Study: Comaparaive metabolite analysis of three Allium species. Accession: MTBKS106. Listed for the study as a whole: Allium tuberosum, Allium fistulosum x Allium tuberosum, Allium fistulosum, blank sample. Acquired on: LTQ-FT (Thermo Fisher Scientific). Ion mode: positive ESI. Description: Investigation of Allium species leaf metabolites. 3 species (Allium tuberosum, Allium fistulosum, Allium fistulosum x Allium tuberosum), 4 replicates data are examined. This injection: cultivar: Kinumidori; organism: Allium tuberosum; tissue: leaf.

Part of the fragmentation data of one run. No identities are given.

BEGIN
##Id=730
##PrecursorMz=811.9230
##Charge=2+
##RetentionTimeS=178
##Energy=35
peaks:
666.2426 = 13
680.2349 = 42
680.9253 = 16
722.8421 = 13
736.8309 = 100
737.5926 = 38
788.3397 = 19
789.0583 = 11
802.1716 = 10
1165.5471 = 18
END

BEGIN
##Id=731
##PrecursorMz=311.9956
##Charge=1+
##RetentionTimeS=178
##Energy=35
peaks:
177.1023 = 6
203.9601 = 20
205.9943 = 11
211.1072 = 6
246.0856 = 58
247.0836 = 12
248.0405 = 31
269.9587 = 51
283.1309 = 12
283.9813 = 100
END

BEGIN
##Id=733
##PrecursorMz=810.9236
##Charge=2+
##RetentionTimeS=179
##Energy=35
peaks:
666.0555 = 13
679.7883 = 29
680.5217 = 27
722.6909 = 14
736.5836 = 100
737.4717 = 10
788.0955 = 18
793.2371 = 8
1164.5834 = 18
1165.5790 = 8
END

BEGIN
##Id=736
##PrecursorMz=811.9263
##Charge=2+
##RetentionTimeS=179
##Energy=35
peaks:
666.2208 = 13
680.2638 = 43
681.0343 = 15
723.0627 = 14
736.4649 = 15
737.0673 = 100
738.0269 = 8
788.5562 = 22
1164.5369 = 8
1165.5546 = 16
END

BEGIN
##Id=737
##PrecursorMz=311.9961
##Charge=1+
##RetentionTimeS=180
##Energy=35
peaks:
204.0874 = 24
205.9754 = 12
210.1392 = 6
211.1671 = 9
246.0426 = 65
247.0944 = 15
248.1049 = 32
270.0019 = 54
283.2699 = 8
284.0005 = 100
END

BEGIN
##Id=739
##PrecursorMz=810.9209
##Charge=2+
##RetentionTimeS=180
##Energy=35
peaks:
666.0822 = 19
679.8675 = 54
680.5330 = 44
722.6415 = 23
736.2844 = 100
737.0127 = 96
788.1148 = 28
793.5596 = 14
1164.5452 = 30
1165.5881 = 17
END

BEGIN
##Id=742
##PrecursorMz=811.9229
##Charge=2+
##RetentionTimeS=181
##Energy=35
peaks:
666.1411 = 12
680.2505 = 40
680.9297 = 27
723.0369 = 21
736.8087 = 100
737.5128 = 50
788.6395 = 28
802.1543 = 10
1164.5701 = 11
1165.5302 = 22
END

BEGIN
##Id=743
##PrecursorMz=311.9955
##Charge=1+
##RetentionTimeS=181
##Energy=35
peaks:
203.9628 = 20
205.8926 = 9
210.2159 = 6
245.9677 = 56
247.0708 = 15
248.0685 = 25
249.0584 = 6
269.8828 = 49
283.1514 = 9
283.9971 = 100
END

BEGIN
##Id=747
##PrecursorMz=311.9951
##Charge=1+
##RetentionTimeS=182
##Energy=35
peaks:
203.9463 = 18
206.0210 = 9
211.1433 = 7
246.0456 = 59
247.0264 = 16
248.0037 = 30
269.1619 = 6
269.9433 = 44
282.9784 = 15
284.0223 = 100
END

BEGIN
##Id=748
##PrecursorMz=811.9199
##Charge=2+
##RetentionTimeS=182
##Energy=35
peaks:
666.2330 = 11
680.2900 = 43
680.9977 = 17
722.9735 = 17
736.8549 = 100
737.5789 = 33
788.5468 = 24
793.7321 = 11
1164.5259 = 7
1165.6097 = 20
END

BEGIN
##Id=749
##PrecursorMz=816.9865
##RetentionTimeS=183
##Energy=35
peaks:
343.9099 = 7
346.0417 = 16
348.0615 = 7
438.0106 = 27
439.1477 = 14
439.9809 = 100
441.0114 = 20
442.0003 = 42
533.9852 = 13
535.8951 = 7
END

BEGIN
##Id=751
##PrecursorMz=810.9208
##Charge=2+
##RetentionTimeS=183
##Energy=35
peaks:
665.8039 = 7
666.4890 = 8
680.0572 = 43
722.5810 = 12
736.5936 = 100
737.4812 = 10
788.0791 = 14
1065.4473 = 8
1164.5635 = 17
1165.5305 = 9
END

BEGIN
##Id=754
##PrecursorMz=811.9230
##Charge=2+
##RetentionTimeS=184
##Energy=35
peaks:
666.1818 = 9
680.2311 = 37
681.0867 = 15
722.8066 = 8
736.9600 = 100
737.9947 = 10
788.5136 = 20
802.2457 = 8
1164.6399 = 8
1165.5503 = 13
END

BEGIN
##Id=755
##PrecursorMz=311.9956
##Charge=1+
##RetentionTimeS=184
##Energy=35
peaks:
204.0085 = 16
206.0129 = 9
211.1791 = 8
245.2557 = 8
246.0531 = 54
247.0608 = 16
248.0824 = 32
269.9503 = 47
283.0993 = 16
283.9927 = 100
END

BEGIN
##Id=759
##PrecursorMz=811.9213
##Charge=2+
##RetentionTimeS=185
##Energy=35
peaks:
666.3069 = 13
680.3334 = 43
681.1390 = 14
722.7802 = 11
736.3823 = 17
737.0688 = 100
738.0144 = 11
788.3267 = 16
793.6989 = 9
1165.5071 = 17
END

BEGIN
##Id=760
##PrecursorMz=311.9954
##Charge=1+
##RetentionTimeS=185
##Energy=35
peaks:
204.0670 = 19
205.9695 = 9
211.1432 = 8
246.0383 = 54
246.9708 = 10
248.0104 = 29
249.1339 = 5
269.9838 = 50
283.1603 = 5
284.0427 = 100
END

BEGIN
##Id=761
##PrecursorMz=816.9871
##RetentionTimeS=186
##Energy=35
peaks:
242.0521 = 7
344.0040 = 7
346.0057 = 13
348.0504 = 7
437.9976 = 29
439.1307 = 10
439.9794 = 100
440.9685 = 18
441.9370 = 52
533.9793 = 14
END

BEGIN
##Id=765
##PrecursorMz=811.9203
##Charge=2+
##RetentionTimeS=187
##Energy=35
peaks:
666.2979 = 9
680.4142 = 43
722.8377 = 9
736.9744 = 100
788.3500 = 11
789.0624 = 6
793.7756 = 7
802.2399 = 6
1066.5227 = 6
1165.5444 = 13
END

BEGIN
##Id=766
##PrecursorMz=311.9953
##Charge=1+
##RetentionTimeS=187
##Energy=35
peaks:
203.9604 = 20
205.9843 = 9
245.2384 = 9
246.0569 = 54
247.0716 = 22
248.0439 = 26
269.0915 = 8
269.9734 = 44
283.0176 = 20
283.9754 = 100
END

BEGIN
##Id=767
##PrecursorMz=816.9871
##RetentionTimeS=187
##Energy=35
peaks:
344.0196 = 10
345.9642 = 19
347.9958 = 9
437.9590 = 35
439.1207 = 17
439.9725 = 100
440.9586 = 20
441.9604 = 51
457.5464 = 8
534.0289 = 15
END

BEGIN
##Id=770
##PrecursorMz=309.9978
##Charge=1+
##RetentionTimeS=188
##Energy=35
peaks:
177.0722 = 5
201.9196 = 9
204.0306 = 14
208.1046 = 6
244.0435 = 27
245.2822 = 9
246.0407 = 54
247.1143 = 7
267.9854 = 48
282.0189 = 100
END

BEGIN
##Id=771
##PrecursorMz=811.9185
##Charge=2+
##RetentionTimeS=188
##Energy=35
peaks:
666.2143 = 12
680.3194 = 49
681.0576 = 15
723.0345 = 15
736.8383 = 100
737.6020 = 34
788.3508 = 15
789.0419 = 9
802.1964 = 9
1165.5773 = 16
END

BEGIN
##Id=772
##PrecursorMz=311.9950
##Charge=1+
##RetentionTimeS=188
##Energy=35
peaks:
203.9373 = 18
205.9786 = 8
210.0696 = 6
211.1962 = 7
246.0631 = 57
247.0642 = 15
248.0182 = 31
269.8912 = 42
283.0166 = 12
284.0367 = 100
END

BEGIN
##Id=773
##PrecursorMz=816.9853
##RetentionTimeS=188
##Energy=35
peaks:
343.8735 = 7
345.9265 = 18
348.0988 = 9
437.9595 = 28
439.1252 = 21
439.9995 = 100
441.0227 = 22
441.9819 = 59
533.9451 = 20
535.8510 = 8
END

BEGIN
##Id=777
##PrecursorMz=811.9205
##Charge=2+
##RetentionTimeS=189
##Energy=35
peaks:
666.2004 = 10
680.4135 = 60
722.8928 = 10
736.8348 = 100
737.6172 = 34
788.5558 = 25
793.6142 = 8
802.2715 = 9
1164.7064 = 9
1165.6375 = 17
END

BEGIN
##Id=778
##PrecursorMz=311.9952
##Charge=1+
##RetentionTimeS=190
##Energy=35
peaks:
203.9636 = 18
206.0508 = 9
210.0995 = 6
246.0599 = 58
247.0850 = 19
248.0365 = 30
269.1573 = 9
269.9634 = 46
283.1139 = 22
284.0434 = 100
END

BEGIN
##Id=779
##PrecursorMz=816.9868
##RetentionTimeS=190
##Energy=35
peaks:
242.0823 = 7
344.0540 = 8
345.9469 = 16
437.9755 = 31
439.0613 = 18
439.9713 = 100
441.0258 = 21
441.9838 = 44
533.9608 = 15
536.0349 = 7
END

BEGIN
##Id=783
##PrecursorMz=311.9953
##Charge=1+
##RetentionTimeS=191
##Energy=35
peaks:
203.9417 = 22
206.0725 = 10
210.0429 = 7
245.2414 = 8
246.0743 = 66
247.0761 = 20
248.0569 = 34
269.9625 = 56
283.1964 = 32
283.9872 = 100
END

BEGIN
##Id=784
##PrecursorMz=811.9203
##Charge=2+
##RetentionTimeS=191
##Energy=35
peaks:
666.2079 = 13
679.8940 = 10
680.5306 = 48
722.8157 = 12
736.8107 = 100
737.5133 = 40
788.3211 = 15
789.0381 = 10
793.6685 = 9
1165.4788 = 18
END

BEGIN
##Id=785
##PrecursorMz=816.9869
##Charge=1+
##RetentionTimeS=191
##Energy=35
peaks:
242.0548 = 7
344.0433 = 7
345.9661 = 16
437.9833 = 33
439.0860 = 16
439.9642 = 100
440.9765 = 20
441.9408 = 47
534.0065 = 13
535.9188 = 6
END

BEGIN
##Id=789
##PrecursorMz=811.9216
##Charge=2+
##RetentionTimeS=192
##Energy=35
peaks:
666.2437 = 11
680.2691 = 46
681.0416 = 21
722.8209 = 11
736.7739 = 100
737.5267 = 46
788.4084 = 21
793.7169 = 10
1164.5931 = 9
1165.5610 = 22
END

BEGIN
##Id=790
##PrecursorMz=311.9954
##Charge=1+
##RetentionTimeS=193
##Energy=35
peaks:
177.0115 = 6
203.8973 = 19
206.0007 = 9
246.0996 = 61
247.0988 = 19
248.0224 = 30
269.1550 = 6
269.9503 = 49
283.0193 = 14
284.0215 = 100
END

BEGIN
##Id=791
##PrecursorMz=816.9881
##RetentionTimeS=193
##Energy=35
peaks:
241.9485 = 8
343.8448 = 9
345.9407 = 13
348.0553 = 8
437.9271 = 27
439.1808 = 16
439.9735 = 100
440.9388 = 20
441.9573 = 41
534.0067 = 12
END

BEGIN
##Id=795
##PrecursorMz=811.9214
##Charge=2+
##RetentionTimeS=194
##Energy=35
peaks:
666.2248 = 12
680.3206 = 48
681.0931 = 15
722.8316 = 10
736.8555 = 100
737.5613 = 30
788.3990 = 16
789.0546 = 8
793.6129 = 10
1165.5676 = 16
END

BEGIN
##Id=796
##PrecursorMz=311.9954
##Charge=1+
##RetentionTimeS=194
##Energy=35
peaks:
203.9330 = 19
206.1122 = 10
210.1535 = 6
211.1969 = 7
246.0150 = 58
247.1131 = 12
248.0728 = 30
269.9575 = 50
283.0138 = 7
283.9965 = 100
END

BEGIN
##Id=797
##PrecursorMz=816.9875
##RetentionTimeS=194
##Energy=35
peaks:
344.1005 = 9
346.0022 = 18
348.0665 = 7
437.9954 = 26
439.2880 = 22
439.9903 = 100
441.0438 = 19
441.9630 = 49
533.9141 = 17
535.9484 = 8
END

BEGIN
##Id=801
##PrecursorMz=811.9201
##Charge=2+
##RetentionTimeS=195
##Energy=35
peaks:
666.2269 = 17
680.2247 = 41
681.0810 = 24
722.9847 = 15
736.7842 = 100
737.5146 = 44
788.3751 = 16
789.0771 = 12
802.2300 = 13
1165.5513 = 19
END

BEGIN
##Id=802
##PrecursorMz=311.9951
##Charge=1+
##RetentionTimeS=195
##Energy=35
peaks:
204.0426 = 17
206.0334 = 10
210.0703 = 6
211.0863 = 6
246.0044 = 68
247.0570 = 19
247.9976 = 33
269.9482 = 50
283.1844 = 19
284.0633 = 100
END

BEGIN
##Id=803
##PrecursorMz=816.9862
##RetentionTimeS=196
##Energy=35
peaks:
242.0042 = 8
343.9996 = 7
345.9336 = 18
437.9589 = 29
438.9768 = 13
439.9827 = 100
441.0026 = 18
441.9714 = 50
533.8745 = 16
536.0638 = 8
END

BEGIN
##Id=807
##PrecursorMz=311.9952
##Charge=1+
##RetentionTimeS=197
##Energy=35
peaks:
176.9442 = 7
203.9172 = 20
206.0692 = 10
211.1104 = 7
246.0743 = 60
247.0973 = 17
248.1284 = 29
269.9664 = 50
283.1243 = 18
283.9843 = 100
END

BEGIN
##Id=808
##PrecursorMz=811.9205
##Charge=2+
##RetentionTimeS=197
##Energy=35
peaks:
666.2407 = 15
679.9698 = 17
680.6271 = 46
723.1109 = 14
736.8578 = 100
737.5621 = 34
788.3082 = 16
789.0107 = 9
1164.5438 = 9
1165.5621 = 17
END

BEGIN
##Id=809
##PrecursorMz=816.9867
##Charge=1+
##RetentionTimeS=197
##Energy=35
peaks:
242.0488 = 8
343.9995 = 9
345.8087 = 16
437.9453 = 32
439.0754 = 17
440.0251 = 100
441.0116 = 18
441.9525 = 55
533.9911 = 12
535.9590 = 8
END

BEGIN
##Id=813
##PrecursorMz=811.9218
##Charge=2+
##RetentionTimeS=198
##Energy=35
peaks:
666.6661 = 16
680.2921 = 51
681.1207 = 17
722.8521 = 11
736.8040 = 100
737.5297 = 42
788.5850 = 22
802.2383 = 11
1165.5562 = 19
1222.5980 = 9
END

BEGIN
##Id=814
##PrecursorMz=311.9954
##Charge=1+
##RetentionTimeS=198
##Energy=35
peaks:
177.0035 = 5
204.0065 = 15
205.9497 = 8
211.1762 = 6
246.0709 = 46
247.0534 = 15
248.0073 = 27
269.8091 = 49
283.0347 = 11
284.0121 = 100
END

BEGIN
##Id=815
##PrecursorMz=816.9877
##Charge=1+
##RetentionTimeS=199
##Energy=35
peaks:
343.8679 = 9
345.9681 = 17
348.0752 = 7
437.9451 = 28
439.1101 = 17
439.9921 = 100
440.9791 = 22
441.9786 = 48
457.5212 = 9
534.0792 = 13
END

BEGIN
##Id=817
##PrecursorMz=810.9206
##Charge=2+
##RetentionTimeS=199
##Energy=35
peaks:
665.8522 = 8
680.0704 = 52
722.6645 = 16
736.5746 = 100
737.3941 = 11
788.0560 = 16
793.2498 = 9
1065.4636 = 8
1164.5372 = 18
1165.5137 = 11
END

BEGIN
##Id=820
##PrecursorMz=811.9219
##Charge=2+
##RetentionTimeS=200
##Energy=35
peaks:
666.2000 = 9
680.4046 = 42
722.8488 = 9
737.0359 = 100
788.3206 = 12
789.1038 = 6
793.6987 = 9
1066.5446 = 5
1164.6992 = 6
1165.5676 = 11
END

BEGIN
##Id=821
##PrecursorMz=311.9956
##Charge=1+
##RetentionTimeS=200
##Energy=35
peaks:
176.9757 = 6
203.9446 = 17
205.9155 = 13
211.1598 = 6
246.0328 = 61
247.0092 = 10
247.9947 = 29
269.9354 = 54
283.1864 = 6
284.0477 = 100
END

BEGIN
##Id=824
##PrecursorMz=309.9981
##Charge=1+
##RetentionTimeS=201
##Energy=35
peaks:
176.9594 = 5
202.0531 = 10
203.9612 = 17
208.1187 = 6
209.0707 = 7
244.1013 = 29
246.0702 = 58
247.0867 = 8
267.9269 = 51
282.0421 = 100
END

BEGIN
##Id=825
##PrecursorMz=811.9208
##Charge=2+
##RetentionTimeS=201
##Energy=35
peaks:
666.1804 = 11
680.3222 = 56
681.0844 = 21
722.8605 = 15
736.7839 = 100
737.5300 = 59
788.5550 = 21
793.6610 = 13
1066.5612 = 10
1165.5121 = 20
END

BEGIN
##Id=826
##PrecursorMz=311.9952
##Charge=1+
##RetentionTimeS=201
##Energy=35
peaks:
203.9991 = 18
206.1246 = 9
245.0744 = 7
246.0826 = 56
247.0486 = 22
248.0790 = 32
269.0861 = 7
270.0220 = 51
283.0568 = 21
284.0044 = 100
END

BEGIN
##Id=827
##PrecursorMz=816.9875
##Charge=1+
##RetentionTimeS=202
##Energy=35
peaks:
242.0875 = 6
343.9543 = 10
346.0009 = 15
437.9396 = 28
439.0922 = 13
440.0214 = 100
441.0640 = 20
442.0502 = 48
533.9646 = 14
619.0018 = 8
END

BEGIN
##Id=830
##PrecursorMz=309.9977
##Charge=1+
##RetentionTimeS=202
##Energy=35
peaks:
202.0524 = 10
203.9182 = 19
208.1693 = 5
209.1788 = 6
244.0252 = 27
245.2534 = 9
246.0355 = 54
247.0941 = 8
267.9236 = 46
281.9965 = 100
END

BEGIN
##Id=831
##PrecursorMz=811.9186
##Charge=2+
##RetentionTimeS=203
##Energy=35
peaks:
666.1740 = 14
680.4357 = 68
722.8250 = 10
736.8540 = 100
737.5970 = 42
788.5872 = 23
793.6780 = 12
1164.6746 = 9
1165.5627 = 16
1166.5812 = 9
END

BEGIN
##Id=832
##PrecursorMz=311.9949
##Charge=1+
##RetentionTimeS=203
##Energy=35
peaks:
177.1257 = 5
203.9722 = 22
205.9870 = 8
210.0792 = 4
211.1597 = 6
246.0511 = 56
247.0950 = 11
248.1391 = 28
269.9543 = 44
284.0163 = 100
END

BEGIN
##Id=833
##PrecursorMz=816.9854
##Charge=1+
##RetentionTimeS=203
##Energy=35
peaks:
242.0859 = 9
344.0357 = 7
345.8698 = 17
348.0222 = 8
437.9492 = 29
439.1498 = 19
439.9396 = 100
441.0191 = 18
442.0055 = 42
533.9433 = 13
END

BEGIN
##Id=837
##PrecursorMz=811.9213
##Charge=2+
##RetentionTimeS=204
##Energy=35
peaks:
666.6513 = 11
680.2770 = 39
681.0964 = 20
722.8630 = 14
736.7845 = 100
737.6143 = 44
788.5373 = 25
793.7243 = 8
802.1188 = 12
1165.5493 = 19
END

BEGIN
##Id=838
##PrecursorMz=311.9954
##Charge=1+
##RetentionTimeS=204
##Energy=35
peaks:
203.8974 = 18
205.9658 = 10
211.0992 = 6
245.9803 = 60
247.0275 = 14
248.0436 = 29
249.0879 = 5
269.9549 = 49
283.0836 = 13
284.0552 = 100
END

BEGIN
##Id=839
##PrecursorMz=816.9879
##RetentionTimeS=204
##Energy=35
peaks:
242.1128 = 7
343.9969 = 8
346.0039 = 19
347.9955 = 6
437.9918 = 31
439.0198 = 12
439.9968 = 100
441.0198 = 21
441.9885 = 45
533.9617 = 14
END

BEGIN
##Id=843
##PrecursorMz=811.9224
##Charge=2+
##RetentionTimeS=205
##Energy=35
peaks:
666.2836 = 10
680.2791 = 34
681.0001 = 14
722.8543 = 10
736.9681 = 100
737.9385 = 7
788.3420 = 13
793.6653 = 8
802.2026 = 8
1165.5753 = 16
END

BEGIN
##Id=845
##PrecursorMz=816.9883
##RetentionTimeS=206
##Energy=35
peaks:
242.1129 = 9
343.9310 = 7
346.0032 = 18
437.9739 = 32
439.1590 = 19
439.9656 = 100
440.9241 = 18
441.9766 = 50
457.5130 = 9
534.0386 = 11
END

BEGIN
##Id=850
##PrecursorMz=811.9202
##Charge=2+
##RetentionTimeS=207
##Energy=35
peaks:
666.2383 = 10
680.3182 = 48
681.1055 = 15
722.8708 = 11
736.4020 = 20
737.0799 = 100
788.3367 = 14
793.7156 = 10
1164.6797 = 9
1165.5836 = 15
END

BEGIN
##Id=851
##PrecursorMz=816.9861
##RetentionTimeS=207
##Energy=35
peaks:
343.9187 = 9
345.9579 = 17
348.0183 = 8
437.9714 = 29
439.2415 = 19
439.9993 = 100
441.0075 = 20
441.9638 = 43
533.9745 = 15
536.0164 = 8
END

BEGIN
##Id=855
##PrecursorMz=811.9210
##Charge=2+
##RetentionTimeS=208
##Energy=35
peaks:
666.2498 = 10
680.2221 = 44
681.0595 = 24
722.9333 = 12
736.7994 = 100
737.5253 = 49
788.3327 = 13
793.7454 = 11
1066.5906 = 10
1165.5110 = 20
END

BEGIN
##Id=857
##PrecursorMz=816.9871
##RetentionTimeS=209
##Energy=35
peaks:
343.9569 = 9
345.9684 = 19
348.0516 = 9
437.9052 = 26
438.9391 = 13
439.9679 = 100
440.9586 = 25
442.0679 = 56
533.8942 = 16
535.9713 = 8
END

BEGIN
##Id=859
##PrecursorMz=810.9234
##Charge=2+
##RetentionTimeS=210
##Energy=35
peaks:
665.9833 = 19
680.1434 = 82
722.6382 = 14
736.3608 = 100
737.0167 = 77
788.0973 = 27
1065.5620 = 11
1164.4976 = 29
1165.5446 = 11
1221.5767 = 9
END

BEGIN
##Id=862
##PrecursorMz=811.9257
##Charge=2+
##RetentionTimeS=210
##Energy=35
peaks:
666.7145 = 13
680.2849 = 51
680.9708 = 20
722.9910 = 18
736.7584 = 100
737.4333 = 37
738.0632 = 13
788.4103 = 19
793.6948 = 12
1165.5454 = 18
END

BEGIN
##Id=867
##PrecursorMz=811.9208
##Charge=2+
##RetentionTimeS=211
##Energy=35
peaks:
666.3022 = 13
680.2371 = 44
681.0793 = 23
722.8604 = 13
736.7971 = 100
737.5290 = 52
788.5803 = 26
793.7022 = 11
1165.5516 = 16
1222.6316 = 10
END

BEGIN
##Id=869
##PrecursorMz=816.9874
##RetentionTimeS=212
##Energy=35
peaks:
242.1281 = 10
343.9548 = 8
345.9565 = 16
348.0155 = 8
437.9709 = 27
439.1786 = 17
439.9592 = 100
441.0445 = 22
441.9973 = 50
533.9962 = 14
END

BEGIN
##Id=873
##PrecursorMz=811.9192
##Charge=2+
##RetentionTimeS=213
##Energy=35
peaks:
666.2686 = 15
680.4459 = 63
722.8991 = 13
736.8066 = 100
737.5267 = 45
788.5778 = 24
793.6964 = 11
802.2090 = 12
1164.5044 = 10
1165.5435 = 20
END

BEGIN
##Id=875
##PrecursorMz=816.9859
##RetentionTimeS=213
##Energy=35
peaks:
242.0105 = 8
346.0311 = 18
438.0074 = 29
439.0193 = 10
439.9773 = 100
440.9777 = 19
441.9705 = 53
457.5164 = 7
533.9889 = 13
535.9899 = 10
END

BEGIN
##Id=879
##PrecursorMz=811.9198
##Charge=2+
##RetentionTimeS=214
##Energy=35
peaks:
666.2559 = 11
679.9381 = 13
680.5520 = 49
723.1323 = 12
736.8640 = 100
737.5574 = 33
788.5214 = 22
794.0884 = 8
1164.4917 = 8
1165.5305 = 18
END

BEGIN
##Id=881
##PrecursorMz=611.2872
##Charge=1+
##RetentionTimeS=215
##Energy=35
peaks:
195.0942 = 13
366.2376 = 13
397.2333 = 43
398.2725 = 94
399.3195 = 18
437.2805 = 15
448.2192 = 39
449.2150 = 100
450.2471 = 24
578.2696 = 28
END

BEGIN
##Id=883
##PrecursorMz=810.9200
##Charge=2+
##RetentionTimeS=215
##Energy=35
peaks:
665.8410 = 13
680.0615 = 88
722.6057 = 21
736.3828 = 100
737.1018 = 79
788.1448 = 30
793.1648 = 18
1065.4272 = 15
1164.5325 = 24
1165.5237 = 15
END

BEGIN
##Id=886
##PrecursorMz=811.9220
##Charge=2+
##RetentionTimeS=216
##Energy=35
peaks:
666.5141 = 13
680.2968 = 45
681.0114 = 24
723.0646 = 15
736.7939 = 100
737.5234 = 46
788.4128 = 13
789.1693 = 13
793.7100 = 12
1165.5878 = 17
END

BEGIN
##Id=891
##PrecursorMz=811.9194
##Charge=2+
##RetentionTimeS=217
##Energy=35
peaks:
666.1863 = 10
680.5274 = 36
722.7908 = 9
736.9467 = 100
737.9883 = 9
788.2557 = 13
789.0179 = 8
802.2170 = 9
1164.7692 = 9
1165.6229 = 12
END

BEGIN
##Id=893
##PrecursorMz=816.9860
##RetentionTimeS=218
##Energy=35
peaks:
242.0381 = 6
344.0512 = 6
345.9894 = 17
438.0309 = 25
439.1012 = 13
439.9861 = 100
440.9230 = 14
441.9176 = 45
533.9388 = 10
535.9666 = 6
END

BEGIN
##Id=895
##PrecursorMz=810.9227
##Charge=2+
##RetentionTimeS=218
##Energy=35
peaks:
665.8642 = 14
680.0754 = 77
722.5625 = 19
736.3098 = 86
737.0187 = 100
788.4866 = 18
1065.6069 = 14
1164.5164 = 28
1165.5758 = 13
1221.5889 = 17
END

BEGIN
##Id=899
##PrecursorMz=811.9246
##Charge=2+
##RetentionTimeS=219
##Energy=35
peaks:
666.6465 = 10
680.2191 = 36
681.0259 = 15
722.8071 = 7
736.9409 = 100
738.0001 = 10
788.3972 = 15
793.7670 = 9
802.3189 = 7
1165.5413 = 14
END

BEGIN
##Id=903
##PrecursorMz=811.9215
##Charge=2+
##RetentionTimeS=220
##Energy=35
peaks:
666.2875 = 13
680.2696 = 48
681.0609 = 18
722.7892 = 14
736.7725 = 100
737.4241 = 31
788.6674 = 29
793.6826 = 11
802.2664 = 10
1165.5322 = 19
END

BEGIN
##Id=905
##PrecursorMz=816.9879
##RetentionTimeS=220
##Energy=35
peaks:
242.0047 = 7
343.9138 = 10
346.0134 = 15
348.0735 = 7
437.9777 = 31
439.1575 = 16
440.0159 = 100
441.1138 = 23
442.0130 = 45
534.0184 = 16
END

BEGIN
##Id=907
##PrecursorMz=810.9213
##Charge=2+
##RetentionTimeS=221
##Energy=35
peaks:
666.4800 = 7
680.1006 = 51
722.5941 = 13
736.6064 = 100
737.4358 = 9
788.0720 = 17
793.2639 = 7
1065.4474 = 8
1164.5371 = 17
1165.4583 = 9
END

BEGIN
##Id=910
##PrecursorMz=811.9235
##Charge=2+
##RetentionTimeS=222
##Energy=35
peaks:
666.2755 = 9
680.2491 = 36
681.0419 = 18
722.8544 = 11
736.9443 = 100
738.0141 = 10
788.5535 = 16
793.7087 = 8
802.1888 = 7
1165.4999 = 15
END

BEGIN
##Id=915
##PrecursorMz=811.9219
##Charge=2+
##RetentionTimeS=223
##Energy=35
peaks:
666.4579 = 21
680.2249 = 42
681.0136 = 24
723.0237 = 18
736.8036 = 100
737.4909 = 52
788.5897 = 26
802.2471 = 10
1164.5369 = 11
1165.5802 = 20
END

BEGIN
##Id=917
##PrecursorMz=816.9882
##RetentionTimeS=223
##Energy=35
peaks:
242.1281 = 7
344.0688 = 8
346.0008 = 16
348.0079 = 6
437.9785 = 28
438.9915 = 12
439.9649 = 100
440.9684 = 22
441.9727 = 47
533.9777 = 12
END

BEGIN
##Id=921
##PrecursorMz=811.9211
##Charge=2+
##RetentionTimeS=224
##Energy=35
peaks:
666.2505 = 12
680.2665 = 45
681.1025 = 21
722.8305 = 11
736.8378 = 100
737.4707 = 25
788.4142 = 20
793.7321 = 13
802.2117 = 10
1165.5405 = 19
END

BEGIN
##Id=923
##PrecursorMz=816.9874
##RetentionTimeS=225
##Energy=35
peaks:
344.0855 = 8
346.0082 = 17
347.9563 = 8
437.9597 = 28
439.0655 = 14
440.0073 = 100
441.0150 = 19
441.9919 = 49
457.4051 = 8
534.0224 = 13
END

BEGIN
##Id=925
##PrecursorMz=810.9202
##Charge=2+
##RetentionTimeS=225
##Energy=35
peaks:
665.7823 = 17
680.0823 = 81
722.6697 = 26
727.6297 = 15
736.3098 = 100
736.9834 = 94
787.8371 = 22
788.6141 = 17
793.2322 = 16
1164.5632 = 26
END

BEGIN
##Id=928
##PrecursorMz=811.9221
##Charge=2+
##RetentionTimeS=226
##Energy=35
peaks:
666.6044 = 11
680.2476 = 45
681.0438 = 18
723.0308 = 15
736.8223 = 100
737.5807 = 32
788.5831 = 22
794.0764 = 9
802.2000 = 10
1165.6067 = 20
END

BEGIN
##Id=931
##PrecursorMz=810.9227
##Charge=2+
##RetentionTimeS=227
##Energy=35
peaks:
665.9328 = 11
680.0881 = 54
722.3547 = 8
736.5881 = 100
737.4166 = 17
787.7744 = 14
788.5784 = 14
1065.4744 = 8
1164.5610 = 18
1165.5565 = 12
END

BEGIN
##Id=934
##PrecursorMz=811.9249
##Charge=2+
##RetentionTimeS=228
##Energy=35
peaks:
666.5392 = 15
680.2635 = 50
681.0025 = 20
722.9821 = 17
736.8064 = 100
737.5522 = 43
788.5331 = 24
793.6136 = 9
1164.5593 = 10
1165.4951 = 21
END

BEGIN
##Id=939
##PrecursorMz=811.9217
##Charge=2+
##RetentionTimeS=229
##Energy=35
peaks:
666.2835 = 14
680.2988 = 47
681.0888 = 15
723.0153 = 18
736.8079 = 100
737.5000 = 39
788.5640 = 25
793.7423 = 11
802.1330 = 8
1165.5573 = 21
END

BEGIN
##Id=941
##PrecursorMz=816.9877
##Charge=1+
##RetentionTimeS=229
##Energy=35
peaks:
242.1011 = 8
346.0166 = 17
347.9268 = 8
437.9048 = 28
439.0620 = 14
439.9529 = 100
440.9524 = 27
442.0095 = 52
534.0424 = 11
619.1076 = 7
END

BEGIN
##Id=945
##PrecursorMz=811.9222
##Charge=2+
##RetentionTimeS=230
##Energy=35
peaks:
666.1926 = 12
679.9061 = 11
680.6100 = 57
723.0727 = 15
736.8416 = 100
737.5543 = 35
788.3563 = 16
789.0634 = 12
793.7224 = 11
1165.5691 = 20
END

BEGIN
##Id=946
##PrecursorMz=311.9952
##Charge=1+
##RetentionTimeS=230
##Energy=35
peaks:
177.0784 = 6
203.9583 = 18
206.0634 = 9
211.0145 = 6
246.1186 = 56
247.1214 = 19
248.0675 = 34
270.0209 = 54
283.1577 = 17
283.9896 = 100
END

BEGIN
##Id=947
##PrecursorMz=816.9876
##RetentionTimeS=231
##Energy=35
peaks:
242.0374 = 7
343.9950 = 11
345.9803 = 17
437.9682 = 35
439.1722 = 17
439.9593 = 100
440.9441 = 24
441.9645 = 51
533.9539 = 14
619.2054 = 7
END

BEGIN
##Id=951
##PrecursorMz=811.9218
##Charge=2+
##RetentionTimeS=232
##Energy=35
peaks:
666.2464 = 11
680.2524 = 43
681.0746 = 20
723.1745 = 18
736.8361 = 100
737.5716 = 37
788.5989 = 20
802.2477 = 8
1164.5056 = 8
1165.5071 = 19
END

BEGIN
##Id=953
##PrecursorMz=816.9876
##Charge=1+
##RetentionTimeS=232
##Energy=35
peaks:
343.9463 = 9
345.9453 = 12
348.0728 = 7
437.9768 = 32
439.1132 = 15
440.0201 = 100
441.0585 = 19
441.9903 = 50
533.9755 = 17
535.9214 = 8
END

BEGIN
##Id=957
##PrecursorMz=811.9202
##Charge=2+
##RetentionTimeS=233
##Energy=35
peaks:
666.2372 = 12
680.3158 = 53
681.0764 = 15
722.8345 = 12
736.8015 = 100
737.5136 = 38
788.3985 = 19
793.5769 = 9
1165.5614 = 19
1222.6019 = 9
END

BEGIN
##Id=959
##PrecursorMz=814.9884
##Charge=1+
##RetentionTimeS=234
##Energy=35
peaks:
241.9977 = 8
343.9355 = 18
345.9238 = 16
437.9409 = 88
439.1190 = 22
439.9699 = 100
457.5012 = 6
531.9822 = 14
533.9748 = 17
619.1197 = 7
END

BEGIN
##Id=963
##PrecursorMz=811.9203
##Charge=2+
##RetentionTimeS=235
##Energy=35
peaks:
666.2703 = 12
680.3179 = 45
681.1180 = 15
722.8245 = 11
736.8370 = 100
737.5922 = 32
788.5477 = 22
793.6882 = 9
1164.5222 = 8
1165.5442 = 18
END

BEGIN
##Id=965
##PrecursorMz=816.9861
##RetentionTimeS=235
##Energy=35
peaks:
242.0154 = 8
344.0686 = 9
345.9545 = 17
347.9992 = 8
437.9638 = 32
439.1917 = 17
439.9893 = 100
440.9845 = 22
442.0184 = 52
534.0303 = 16
END

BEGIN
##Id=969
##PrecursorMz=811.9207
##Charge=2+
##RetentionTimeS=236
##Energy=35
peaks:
666.2392 = 12
680.2830 = 47
681.0053 = 18
722.8105 = 11
736.7753 = 100
737.6534 = 45
788.5964 = 28
802.2182 = 13
1165.5873 = 18
1222.5874 = 9
END

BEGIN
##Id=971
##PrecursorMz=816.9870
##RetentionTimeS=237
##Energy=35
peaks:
242.0894 = 7
345.9870 = 16
437.9736 = 29
439.0674 = 13
440.0161 = 100
441.0161 = 16
441.9988 = 50
457.4747 = 7
533.9863 = 11
535.9176 = 7
END

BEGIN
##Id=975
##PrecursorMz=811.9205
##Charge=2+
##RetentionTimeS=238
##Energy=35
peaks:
666.2068 = 9
680.2678 = 37
681.0165 = 15
736.9965 = 100
737.9398 = 11
788.5960 = 20
793.7086 = 8
802.1783 = 7
1165.5719 = 13
1222.6218 = 9
END

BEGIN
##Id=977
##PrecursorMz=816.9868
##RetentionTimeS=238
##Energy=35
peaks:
242.0870 = 6
346.0953 = 15
348.0048 = 6
437.9685 = 28
438.9207 = 10
439.9575 = 100
441.0300 = 23
441.9561 = 46
533.9780 = 11
619.0327 = 6
END

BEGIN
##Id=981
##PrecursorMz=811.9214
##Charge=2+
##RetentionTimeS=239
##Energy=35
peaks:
666.3046 = 14
680.2324 = 52
681.0828 = 21
722.9282 = 19
736.8165 = 100
737.5316 = 43
788.3360 = 16
789.1414 = 11
1164.6289 = 10
1165.5956 = 18
END

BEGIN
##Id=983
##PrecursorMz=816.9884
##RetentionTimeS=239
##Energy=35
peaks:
344.0244 = 10
345.9586 = 18
437.9293 = 33
439.0186 = 16
439.9254 = 100
440.9428 = 22
441.9650 = 49
533.9876 = 11
535.0801 = 6
619.0573 = 9
END

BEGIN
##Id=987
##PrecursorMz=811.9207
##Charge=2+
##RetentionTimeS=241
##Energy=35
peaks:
666.1899 = 13
680.4489 = 62
723.0184 = 17
736.8074 = 100
737.5416 = 44
788.5398 = 24
794.0809 = 8
1164.5243 = 9
1165.5571 = 19
1222.5496 = 9
END

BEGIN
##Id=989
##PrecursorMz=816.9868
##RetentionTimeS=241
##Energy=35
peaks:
242.0606 = 9
346.0170 = 21
347.9616 = 8
437.9757 = 33
439.0068 = 14
439.9716 = 100
440.9651 = 23
441.9366 = 47
533.9854 = 13
619.2639 = 7
END

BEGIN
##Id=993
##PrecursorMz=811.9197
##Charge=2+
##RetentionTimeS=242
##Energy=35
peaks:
666.6055 = 12
680.2888 = 50
681.0894 = 15
723.0905 = 14
736.8150 = 100
737.5193 = 39
788.5757 = 23
802.2598 = 9
1165.5531 = 17
1222.6171 = 9
END

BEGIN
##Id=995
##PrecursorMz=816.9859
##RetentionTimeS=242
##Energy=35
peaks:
241.9893 = 8
343.9236 = 9
345.9238 = 14
347.9936 = 6
438.0087 = 25
439.0010 = 10
439.9894 = 100
441.0289 = 23
441.9576 = 43
534.0037 = 12
END

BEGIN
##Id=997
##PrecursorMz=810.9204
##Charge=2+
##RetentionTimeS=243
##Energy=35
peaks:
665.7710 = 9
680.0839 = 53
722.4106 = 7
723.0569 = 8
736.5491 = 100
737.4075 = 11
788.1788 = 20
1164.4811 = 16
1165.5463 = 10
1221.6040 = 7
END

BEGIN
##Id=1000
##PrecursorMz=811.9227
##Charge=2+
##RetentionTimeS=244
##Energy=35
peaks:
666.2601 = 11
680.4232 = 53
723.0120 = 14
736.4057 = 12
737.0461 = 100
738.0281 = 7
788.5305 = 21
802.1563 = 6
1066.5457 = 8
1165.5820 = 15
END

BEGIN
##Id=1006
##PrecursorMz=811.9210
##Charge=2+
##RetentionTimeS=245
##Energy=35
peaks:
666.2358 = 14
680.2613 = 50
681.0341 = 21
723.0054 = 16
736.7980 = 100
737.5641 = 45
788.5587 = 23
793.7057 = 11
802.2703 = 13
1165.6274 = 20
END

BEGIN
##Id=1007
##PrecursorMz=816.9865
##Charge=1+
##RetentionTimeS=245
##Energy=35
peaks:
344.0281 = 9
345.9642 = 20
437.9373 = 32
439.1891 = 19
439.9684 = 100
440.9955 = 20
441.9969 = 49
457.3760 = 8
533.9803 = 12
536.1091 = 8
END

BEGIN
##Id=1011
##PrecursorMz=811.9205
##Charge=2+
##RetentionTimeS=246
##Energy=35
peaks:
666.3362 = 12
680.2767 = 48
681.0657 = 21
722.9911 = 17
736.7875 = 100
737.5268 = 43
788.5714 = 26
794.0571 = 9
802.1552 = 9
1165.5505 = 20
END

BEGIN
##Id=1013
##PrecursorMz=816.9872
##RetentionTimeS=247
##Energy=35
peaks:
242.1631 = 8
344.0067 = 7
345.9382 = 17
347.9915 = 7
438.0080 = 32
438.9238 = 12
439.9564 = 100
441.0438 = 24
441.9832 = 44
533.9202 = 13
END
